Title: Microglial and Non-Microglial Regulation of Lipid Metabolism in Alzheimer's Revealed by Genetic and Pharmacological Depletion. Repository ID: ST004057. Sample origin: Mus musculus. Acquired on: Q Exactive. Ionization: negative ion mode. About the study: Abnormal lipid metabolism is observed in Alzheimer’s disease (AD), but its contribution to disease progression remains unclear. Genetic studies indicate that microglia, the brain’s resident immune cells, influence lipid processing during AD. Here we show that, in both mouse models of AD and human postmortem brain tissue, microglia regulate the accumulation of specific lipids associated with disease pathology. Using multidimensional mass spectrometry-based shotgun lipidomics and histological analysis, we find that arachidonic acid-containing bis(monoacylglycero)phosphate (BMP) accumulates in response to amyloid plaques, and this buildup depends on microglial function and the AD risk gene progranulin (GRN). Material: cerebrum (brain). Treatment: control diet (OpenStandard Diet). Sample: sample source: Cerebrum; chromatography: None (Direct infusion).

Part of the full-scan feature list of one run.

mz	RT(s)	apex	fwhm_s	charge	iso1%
602.317	213	2.7e5	42	-	-
667.513	213	7.7e4	35	1	38
586.366	213	7.0e4	42	-	-
695.544	213	6.0e4	41	-	-
840.562	213	5.4e4	40	-	-
583.419	213	4.6e4	41	-	-
652.631	213	4.2e4	17	-	-
624.599	213	4.1e4	21	-	-
700.414	213	3.1e4	6	-	-
670.957	213	3.0e4	4	-	-
862.651	213	2.9e4	5	-	-
557.331	213	1.6e5	42	-	-
857.465	213	1.0e5	42	1	54
653.497	213	7.3e4	42	-	-
709.559	213	6.9e4	41	-	-
984.812	213	4.6e4	3	-	-
598.495	213	4.5e4	12	-	-
765.622	213	4.1e4	26	-	-
609.507	213	4.0e4	12	-	-
559.471	213	3.8e4	20	-	-
887.608	213	3.4e4	19	-	-
721.500	213	3.2e4	9	-	-
645.386	213	3.2e4	15	-	-
615.336	213	3.2e4	6	-	-
861.546	213	2.9e4	3	-	-
876.620	213	2.9e4	12	-	-
678.463	213	2.9e4	5	-	-
659.449	213	2.8e4	6	-	-
744.951	213	2.8e4	10	-	-
680.361	213	2.6e4	3	-	-
639.481	214	5.1e4	42	-	-
611.450	214	4.5e4	39	-	-
684.474	214	3.5e4	5	-	-
571.383	214	3.2e4	15	-	-
577.453	214	3.0e4	5	-	-
587.501	214	2.5e4	4	-	-
825.545	214	6.7e4	42	-	-
724.985	214	5.3e4	17	-	-
940.826	214	3.7e4	23	-	-
650.941	214	2.5e4	5	-	-
772.985	215	3.3e4	25	-	-
585.326	215	2.9e4	3	-	-
942.805	216	6.2e4	43	-	-
737.591	216	6.1e4	40	-	-
841.532	216	3.3e4	9	-	-
860.635	216	3.0e4	7	-	-
937.939	216	3.0e4	10	-	-
723.454	216	2.7e4	3	-	-
748.523	216	8.3e4	9	-	-
812.538	216	5.6e4	19	-	-
838.538	216	3.8e4	5	-	-
568.537	216	2.8e4	5	-	-
817.932	216	2.6e4	6	-	-
872.838	216	2.6e4	8	-	-
658.937	217	4.3e4	6	-	-
553.184	217	2.8e4	3	-	-
659.401	217	2.8e4	13	-	-
902.950	217	2.6e4	8	-	-
700.937	218	3.2e4	14	-	-
728.902	218	2.7e4	3	-	-
665.570	218	4.0e4	41	-	-
844.944	218	3.4e4	19	-	-
723.514	218	3.2e4	14	-	-
611.284	220	3.0e4	5	-	-
862.651	220	3.0e4	4	-	-
573.375	220	2.5e4	13	-	-
721.499	220	2.4e4	7	-	-
587.368	220	2.4e4	5	-	-
712.369	220	2.7e4	6	-	-
552.271	220	2.5e4	4	-	-
827.455	221	5.4e4	41	-	-
723.455	221	3.1e4	15	-	-
559.294	221	3.0e4	15	-	-
710.563	221	2.8e4	10	-	-
569.367	221	2.8e4	7	-	-
758.531	221	2.5e4	7	-	-
724.264	221	2.4e4	4	-	-
743.540	221	3.2e4	6	-	-
613.300	221	3.1e4	20	-	-
888.479	221	3.0e4	21	-	-
641.461	221	2.8e4	20	-	-
710.444	222	3.4e4	4	-	-
784.985	222	3.3e4	3	-	-
800.931	222	3.2e4	14	-	-
577.372	222	2.9e4	7	-	-
802.513	222	2.8e4	13	-	-
850.550	222	2.7e4	4	-	-
696.547	222	2.7e4	6	-	-
654.501	222	2.5e4	13	-	-
601.407	222	2.4e4	5	-	-
812.538	222	4.6e4	18	-	-
833.928	222	2.9e4	6	-	-
820.510	223	6.8e4	42	-	-
553.184	223	3.2e4	3	-	-
973.834	223	2.8e4	17	-	-
818.527	223	2.7e4	5	-	-
618.964	223	2.7e4	10	-	-
552.425	223	2.7e4	12	-	-
924.922	223	2.7e4	8	-	-
617.402	223	2.3e4	5	-	-
748.523	223	7.0e4	6	-	-
682.532	223	4.0e4	37	-	-
658.937	223	3.6e4	4	-	-
809.551	223	3.4e4	4	-	-
807.499	223	3.2e4	25	-	-
698.491	223	2.9e4	13	-	-
684.539	223	2.8e4	7	-	-
740.940	223	2.5e4	5	-	-
661.544	224	2.5e4	5	-	-
780.948	224	2.5e4	4	-	-
920.941	225	3.0e4	8	-	-
957.921	225	2.9e4	8	-	-
874.927	227	3.6e4	10	-	-
766.394	227	3.2e4	5	-	-
627.449	227	2.7e4	6	-	-
796.445	227	2.7e4	3	-	-
694.356	227	2.3e4	7	-	-
892.530	228	2.6e4	10	-	-
564.278	229	5.6e4	27	-	-
743.540	229	2.8e4	4	-	-
667.322	229	2.6e4	8	-	-
607.456	229	3.1e4	12	-	-
943.424	229	3.0e4	4	-	-
807.548	229	2.9e4	13	-	-
769.431	230	2.5e4	6	-	-
766.412	230	2.4e4	7	-	-
780.528	230	2.4e4	11	-	-
602.507	231	3.8e4	7	-	-
668.517	231	3.6e4	7	-	-
872.838	231	3.3e4	7	-	-
574.955	231	2.8e4	6	-	-
684.474	231	2.7e4	7	-	-
893.427	231	2.6e4	8	-	-
892.615	231	2.6e4	5	-	-
712.369	231	2.6e4	6	-	-
650.401	232	2.8e4	18	-	-
977.784	232	2.7e4	6	-	-
723.515	232	2.7e4	4	-	-
670.957	232	2.6e4	4	-	-
710.563	232	2.3e4	6	-	-
971.765	232	2.8e4	5	-	-
750.934	233	3.0e4	4	-	-
552.425	233	2.6e4	6	-	-
673.551	233	2.5e4	4	-	-
611.284	234	2.6e4	10	-	-
684.474	235	3.1e4	5	-	-
754.573	235	2.7e4	8	-	-
786.562	235	2.4e4	9	-	-
569.367	235	2.4e4	6	-	-
920.941	235	2.3e4	3	-	-
700.414	235	3.1e4	23	-	-
591.460	235	3.1e4	6	-	-
700.937	235	2.6e4	6	-	-
652.631	236	2.5e4	15	-	-
710.563	236	2.4e4	3	-	-
577.372	237	2.7e4	9	-	-
